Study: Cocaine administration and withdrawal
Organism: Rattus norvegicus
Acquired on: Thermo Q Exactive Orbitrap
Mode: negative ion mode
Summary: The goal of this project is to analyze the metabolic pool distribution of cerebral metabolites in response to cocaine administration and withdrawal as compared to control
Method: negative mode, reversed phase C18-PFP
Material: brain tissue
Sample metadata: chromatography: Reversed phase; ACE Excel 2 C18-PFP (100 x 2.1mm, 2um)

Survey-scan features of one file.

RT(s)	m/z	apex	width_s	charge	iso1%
317	354.3	3.4e4	3	-	-
317	284.3	3.2e4	3	-	-
317	902.2	2.5e4	7	-	-
317	858.9	2.5e4	4	-	-
317	423.3	1.8e4	1	-	-
317	615.2	1.7e4	1	-	-
317	905.8	1.5e4	3	-	-
317	922.0	1.1e4	4	-	-
317	183.2	9.4e3	2	-	-
317	419.3	8.4e3	2	-	-
317	350.3	7.1e3	1	-	-
317	470.2	3.4e4	4	1	46
317	95.0	1.1e4	7	-	-
318	447.6	3.8e4	1	-	-
318	584.1	3.5e4	2	-	-
318	606.6	2.9e4	2	-	-
318	704.5	1.5e4	3	-	-
318	129.0	1.2e4	3	-	-
318	917.4	4.6e4	2	-	-
318	290.3	4.2e4	2	-	-
318	517.9	3.8e4	4	-	-
318	656.6	3.7e4	2	-	-
318	355.9	3.2e4	5	-	-
318	439.2	3.0e4	3	-	-
318	559.3	2.6e4	1	-	-
318	643.4	2.2e4	3	-	-
318	425.3	1.8e4	2	-	-
318	389.7	3.5e4	2	-	-
318	647.7	3.3e4	6	-	-
319	307.4	3.6e4	3	-	-
319	369.4	3.0e4	2	-	-
320	898.9	3.4e4	2	-	-
322	519.2	3.3e4	3	-	-
322	673.8	2.0e4	4	-	-
324	848.6	4.0e4	2	-	-
325	414.1	3.7e4	3	-	-
325	925.6	2.9e4	2	-	-
326	403.4	3.9e4	2	-	-
328	688.0	4.3e4	3	-	-
329	626.1	4.6e4	3	-	-
329	677.0	3.7e4	2	-	-
329	213.1	3.1e4	2	-	-
329	93.0	1.7e4	2	-	-
329	229.1	3.3e4	1	-	-
329	686.5	2.8e4	2	-	-
329	199.2	2.7e4	5	-	-
329	261.1	2.4e4	2	-	-
329	381.3	2.4e4	5	-	-
329	113.0	2.1e4	2	-	-
329	715.3	2.0e4	3	-	-
329	304.3	1.6e4	3	-	-
329	798.8	1.3e4	2	-	-
330	378.0	4.3e4	3	-	-
330	621.6	3.9e4	2	-	-
330	241.3	2.4e4	2	-	-
330	864.2	2.3e4	2	-	-
330	735.9	1.4e4	2	-	-
330	223.3	1.2e4	3	-	-
330	664.3	4.6e4	3	-	-
330	811.7	2.3e4	3	-	-
330	171.2	2.1e4	2	-	-
330	299.4	2.1e4	2	-	-
330	291.3	1.9e4	1	-	-
330	387.4	1.3e4	2	-	-
330	385.1	1.2e4	2	-	-
330	370.5	8.9e3	3	-	-
330	788.5	7.8e3	2	-	-
330	301.4	3.9e4	3	-	-
330	846.7	3.9e4	4	-	-
330	533.6	3.4e4	5	-	-
330	473.4	3.0e4	2	-	-
330	518.5	2.9e4	3	-	-
330	184.1	2.5e4	3	-	-
330	850.4	2.4e4	6	-	-
330	930.5	2.2e4	3	-	-
330	121.1	2.0e4	3	-	-
330	916.3	1.9e4	3	-	-
330	391.2	1.6e4	5	-	-
330	397.9	1.4e4	4	-	-
330	388.9	8.1e3	3	-	-
331	575.7	4.6e4	3	-	-
331	861.6	3.8e4	2	-	-
331	913.8	3.2e4	4	-	-
331	789.8	2.9e4	1	-	-
331	654.6	1.6e4	5	-	-
331	742.4	1.4e4	3	-	-
331	431.6	1.2e4	3	-	-
331	366.9	3.2e4	1	-	-
331	710.8	3.1e4	4	1	22
331	277.3	2.2e4	4	-	-
331	563.4	1.6e4	1	-	-
331	164.1	1.6e4	1	-	-
331	716.2	1.5e4	3	-	-
331	494.5	1.5e4	5	-	-
331	665.8	1.4e4	3	-	-
331	221.2	1.3e4	4	-	-
331	947.6	1.3e4	3	-	-
331	183.2	1.3e4	2	-	-
331	257.3	1.2e4	3	-	-
331	971.5	1.1e4	2	-	-
331	786.6	1.1e4	3	-	-
331	753.2	1.1e4	2	-	-
331	950.5	1.0e4	2	-	-
331	713.6	7.7e3	4	-	-
331	264.2	6.7e3	2	-	-
332	832.6	4.5e4	5	1	58
332	618.8	4.2e4	2	-	-
332	354.1	4.2e4	1	-	-
332	914.3	3.3e4	4	1	87
332	368.0	2.6e4	2	-	-
332	157.1	1.8e4	4	-	-
332	478.4	1.8e4	3	-	-
332	906.4	1.7e4	2	-	-
332	503.3	1.6e4	2	-	-
332	508.3	1.3e4	4	-	-
332	756.4	1.2e4	3	-	-
332	375.3	1.1e4	3	-	-
332	528.5	1.1e4	3	-	-
332	545.5	9.3e3	3	-	-
332	480.6	7.8e3	2	-	-
332	933.3	6.4e3	3	-	-
332	380.5	4.6e4	2	-	-
332	368.5	4.3e4	1	-	-
332	381.6	4.0e4	2	-	-
332	237.3	4.0e4	2	-	-
332	856.5	3.4e4	4	-	-
332	597.2	3.3e4	2	-	-
332	349.3	3.3e4	2	-	-
332	846.3	2.5e4	3	-	-
332	725.7	2.5e4	4	-	-
332	945.9	2.3e4	2	1	32
332	438.4	2.1e4	4	1	32
332	407.3	1.6e4	3	-	-
332	983.8	1.5e4	3	1	52
332	942.5	1.4e4	5	-	-
332	936.3	1.2e4	3	-	-
332	975.8	1.1e4	3	-	-
332	805.3	1.1e4	1	-	-
332	918.6	1.0e4	2	-	-
332	441.5	9.3e3	2	-	-
332	791.4	8.6e3	5	-	-
332	657.2	8.6e3	4	-	-
332	312.4	8.6e3	3	-	-
332	556.7	7.6e3	4	-	-
332	215.1	5.9e3	3	-	-
332	634.8	5.1e3	3	-	-
332	877.3	4.4e4	2	1	41
332	435.4	4.2e4	2	-	-
332	254.3	4.2e4	3	-	-
332	893.6	4.2e4	3	-	-
332	403.4	3.9e4	2	-	-
332	854.2	2.4e4	5	-	-
332	404.5	2.3e4	3	-	-
332	954.5	2.1e4	3	-	-
332	564.6	1.8e4	3	-	-
332	372.3	1.7e4	2	-	-
332	313.4	1.3e4	1	-	-
332	555.6	1.2e4	3	-	-
332	355.8	9.5e3	5	-	-
332	604.4	9.3e3	3	-	-
332	908.7	9.1e3	2	-	-
332	214.3	5.5e3	2	-	-
333	353.4	3.8e4	2	-	-
333	382.2	3.3e4	2	-	-
333	383.2	2.6e4	3	-	-
333	921.5	2.6e4	2	-	-
333	701.7	1.0e4	3	-	-
333	865.7	8.8e3	2	-	-
333	135.0	5.3e3	4	-	-
333	957.9	2.3e4	3	-	-
333	464.4	1.8e4	2	-	-
333	524.4	1.8e4	1	-	-
333	652.6	1.7e4	3	-	-
333	449.2	1.6e4	2	-	-
333	939.2	1.6e4	3	-	-
333	941.2	1.3e4	4	-	-
333	822.6	1.3e4	2	-	-
333	169.1	8.6e3	3	-	-
333	814.6	8.2e3	4	-	-
333	722.8	7.7e3	3	-	-
333	386.3	7.1e3	2	-	-
333	583.5	3.7e4	1	-	-
333	855.5	3.4e4	3	-	-
333	590.3	2.6e4	2	-	-
333	857.6	2.3e4	4	-	-
333	920.7	2.2e4	1	-	-
333	596.7	1.2e4	5	-	-
333	881.8	1.1e4	2	-	-
333	869.2	1.0e4	3	-	-
333	677.4	1.0e4	2	-	-
333	201.1	8.0e3	1	-	-
333	527.6	7.6e3	3	-	-
334	325.2	2.6e4	4	-	-
334	171.1	1.7e4	4	-	-
334	185.1	9.9e3	5	-	-
334	394.4	4.5e4	3	-	-
334	899.2	3.3e4	1	-	-
334	184.1	2.0e4	1	-	-
334	661.8	1.9e4	3	-	-
334	143.1	1.8e4	2	-	-
